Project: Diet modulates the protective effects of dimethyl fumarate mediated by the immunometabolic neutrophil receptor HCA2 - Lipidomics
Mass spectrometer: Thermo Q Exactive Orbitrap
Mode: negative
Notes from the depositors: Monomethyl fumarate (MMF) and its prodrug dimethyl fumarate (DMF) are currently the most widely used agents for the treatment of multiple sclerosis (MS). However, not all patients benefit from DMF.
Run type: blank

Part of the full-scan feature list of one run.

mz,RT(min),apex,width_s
818.554,26.05,2.0e4,17
707.430,26.05,2.0e4,22
511.886,26.05,1.7e4,11
1529.367,26.07,2.1e4,20
808.840,26.07,2.0e4,12
1270.768,26.07,1.9e4,9
906.069,26.07,1.9e4,29
956.712,26.09,2.6e4,52
527.873,26.09,2.0e4,66
824.823,26.09,2.0e4,16
1381.178,26.09,1.9e4,7
265.148,26.09,1.7e4,14
827.050,26.09,1.5e4,10
1025.804,26.11,2.6e4,19
922.798,26.11,2.5e4,23
685.866,26.11,2.4e4,10
1205.776,26.14,2.1e4,16
604.873,26.16,1.7e4,14
834.910,26.16,1.7e4,20
1061.800,26.18,2.4e4,11
991.811,26.21,2.4e4,22
797.853,26.21,2.0e4,12
1215.804,26.21,1.7e4,11
746.513,26.21,1.6e4,12
571.870,26.21,1.5e4,11
1446.270,26.23,2.3e4,31
1202.793,26.23,2.2e4,10
756.837,26.23,1.5e4,11
1297.087,26.25,2.4e4,13
895.037,26.25,2.0e4,43
669.369,26.25,1.9e4,58
699.480,26.25,1.9e4,30
353.201,26.25,1.7e4,11
1325.117,26.27,2.5e4,17
1110.794,26.27,2.2e4,22
873.621,26.27,2.1e4,18
1109.899,26.27,2.0e4,10
628.891,26.27,2.0e4,13
378.154,26.27,2.0e4,16
971.832,26.27,1.8e4,7
